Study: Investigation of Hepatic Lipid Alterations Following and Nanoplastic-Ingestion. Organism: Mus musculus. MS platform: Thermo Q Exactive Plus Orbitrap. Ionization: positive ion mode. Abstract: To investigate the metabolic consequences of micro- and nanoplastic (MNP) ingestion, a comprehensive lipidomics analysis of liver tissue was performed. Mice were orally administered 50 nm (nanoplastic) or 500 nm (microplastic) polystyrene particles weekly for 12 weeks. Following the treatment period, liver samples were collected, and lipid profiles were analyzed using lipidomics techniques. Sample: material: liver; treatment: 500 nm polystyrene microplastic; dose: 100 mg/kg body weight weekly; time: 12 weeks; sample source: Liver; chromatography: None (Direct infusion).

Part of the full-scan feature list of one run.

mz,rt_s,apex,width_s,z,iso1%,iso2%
395.2415,661,1.8e4,2,-,-,-
401.2631,661,1.6e4,2,-,-,-
386.7401,661,7.1e3,5,-,-,-
411.2506,661,6.5e3,3,-,-,-
385.1203,661,5.2e3,3,-,-,-
405.2998,662,2.5e4,4,-,-,-
400.2330,662,2.2e4,2,-,-,-
399.2379,662,2.1e4,2,-,-,-
430.2532,662,1.6e4,5,-,-,-
411.8471,662,1.6e4,3,-,-,-
397.2577,662,1.5e4,2,-,-,-
384.2953,662,1.3e4,3,-,-,-
413.2378,662,1.2e4,9,-,-,-
387.2357,662,1.1e4,6,-,-,-
387.1985,662,1.0e4,5,-,-,-
420.0438,662,5.7e3,4,-,-,-
406.2068,662,5.3e3,3,-,-,-
423.3312,662,2.9e4,5,-,-,-
395.2788,662,2.0e4,3,-,-,-
418.2534,662,1.9e4,3,2,59,-
413.1572,662,1.6e4,5,-,-,-
430.2210,662,1.5e4,4,-,-,-
403.1105,662,1.5e4,3,-,-,-
382.2584,662,1.3e4,3,-,-,-
399.4390,662,1.3e4,7,-,-,-
425.7710,662,1.1e4,2,-,-,-
399.2571,662,1.1e4,7,-,-,-
405.1612,662,1.1e4,2,-,-,-
391.2447,662,5.6e3,5,-,-,-
413.1951,662,4.4e3,4,-,-,-
385.2262,663,6.5e4,4,-,-,-
404.8128,663,2.6e4,3,-,-,-
428.4094,663,2.3e4,5,-,-,-
422.2372,663,1.7e4,3,-,-,-
422.3834,663,1.7e4,5,-,-,-
429.2324,663,1.3e4,6,-,-,-
410.3473,663,1.2e4,7,-,-,-
420.9699,663,1.2e4,5,-,-,-
423.7760,663,9.2e3,5,-,-,-
393.1154,663,8.5e3,4,-,-,-
399.3251,663,6.6e3,7,-,-,-
403.3774,663,5.3e3,3,-,-,-
423.1623,663,4.8e4,10,-,-,-
418.8594,663,2.6e4,10,-,-,-
395.3150,663,2.1e4,5,-,-,-
424.2896,663,1.4e4,6,-,-,-
410.7617,663,1.3e4,6,-,-,-
429.3191,663,1.3e4,3,-,-,-
393.2263,663,1.2e4,3,-,-,-
420.2372,663,1.1e4,9,-,-,-
424.2692,663,1.1e4,4,-,-,-
402.2273,663,9.1e3,4,-,-,-
400.3611,663,6.5e3,5,-,-,-
393.1888,663,5.8e3,4,-,-,-
392.3236,663,5.6e3,9,-,-,-
406.2797,664,1.6e4,3,-,-,-
389.1583,664,1.5e4,5,-,-,-
420.7709,664,1.2e4,4,-,-,-
391.1950,664,7.2e3,5,-,-,-
402.1797,664,2.0e4,5,-,-,-
391.1679,664,1.9e4,6,-,-,-
382.2797,664,1.8e4,2,-,-,-
425.3665,664,1.3e4,8,-,-,-
417.2696,664,7.2e3,4,-,-,-
393.4086,664,6.4e3,4,-,-,-
419.1883,664,5.3e3,4,-,-,-
427.3777,665,1.7e5,8,1,24,-
384.2589,665,2.2e4,6,-,-,-
423.1984,665,1.8e4,4,-,-,-
407.2240,665,1.7e4,6,-,-,-
391.1729,665,1.3e4,9,-,-,-
392.3729,665,1.3e4,5,-,-,-
411.2148,665,1.2e4,5,-,-,-
409.2340,665,6.2e3,4,-,-,-
429.2958,665,6.1e3,5,-,-,-
390.1894,665,6.0e3,5,-,-,-
419.4241,665,5.9e3,4,-,-,-
420.2515,665,1.9e4,5,-,-,-
384.2742,665,1.8e4,6,-,-,-
419.2658,665,1.2e4,9,-,-,-
409.7107,665,7.7e3,5,-,-,-
417.8106,665,7.3e3,4,-,-,-
411.2359,665,6.8e3,7,-,-,-
420.3468,665,5.0e3,5,-,-,-
383.3153,666,2.1e4,7,-,-,-
393.2627,666,2.0e4,6,-,-,-
391.3563,666,1.5e4,2,-,-,-
395.7974,666,1.3e4,5,-,-,-
410.2899,666,1.2e4,6,-,-,-
387.2489,666,8.0e3,3,-,-,-
396.3582,666,7.2e3,4,-,-,-
405.3572,666,6.2e3,5,-,-,-
394.3313,666,5.7e3,6,-,-,-
403.2814,666,4.4e3,3,-,-,-
423.2246,666,5.6e4,12,-,-,-
421.7603,666,2.8e4,2,-,-,-
405.1614,666,2.1e4,4,-,-,-
383.3671,666,2.0e4,7,-,-,-
420.2690,666,1.5e4,10,-,-,-
391.1510,666,1.4e4,7,-,-,-
417.2532,666,1.1e4,8,-,-,-
395.2902,666,7.2e3,8,-,-,-
395.2040,666,7.0e3,6,-,-,-
400.1969,666,6.1e3,3,-,-,-
399.3079,667,2.8e4,8,-,-,-
430.6109,667,1.4e4,5,-,-,-
396.3836,667,1.1e4,9,-,-,-
397.3264,667,7.3e3,9,-,-,-
399.1873,667,7.0e3,8,-,-,-
429.3025,667,6.9e3,4,-,-,-
410.4355,667,5.6e3,6,-,-,-
392.3001,668,2.7e4,12,-,-,-
411.1720,668,1.8e4,7,-,-,-
419.2043,668,1.7e4,4,-,-,-
381.0792,668,1.2e4,7,-,-,-
412.7668,668,1.0e4,6,-,-,-
385.1779,668,6.3e3,6,-,-,-
415.3244,668,2.6e4,8,-,-,-
401.2649,668,1.7e4,5,-,-,-
398.3377,668,1.5e4,4,-,-,-
381.1307,668,1.5e4,5,-,-,-
405.1730,668,1.4e4,8,-,-,-
407.1502,668,1.3e4,8,-,-,-
425.3985,668,1.3e4,7,-,-,-
409.3669,668,6.4e3,7,-,-,-
419.2256,669,2.6e4,4,-,-,-
381.1887,669,1.6e4,4,-,-,-
421.1831,669,1.6e4,3,-,-,-
382.3314,669,1.6e4,6,-,-,-
392.3515,669,1.4e4,4,-,-,-
419.1309,669,1.4e4,7,-,-,-
405.3352,669,5.8e3,4,-,-,-
416.2673,669,3.9e4,12,-,-,-
396.2406,669,2.5e4,3,-,-,-
385.3788,669,1.9e4,3,-,-,-
392.1911,669,1.2e4,4,-,-,-
383.4440,669,7.1e3,9,-,-,-
409.1470,669,6.7e3,6,-,-,-
395.2414,670,2.1e4,5,-,-,-
409.2581,670,1.8e4,2,-,-,-
386.2900,670,2.7e4,5,-,-,-
395.8451,670,2.3e4,2,-,-,-
412.1845,670,2.0e4,4,-,-,-
407.3879,670,1.2e4,9,-,-,-
414.2272,670,6.5e3,9,-,-,-
382.2013,670,5.8e3,5,-,-,-
385.1628,671,2.5e4,5,-,-,-
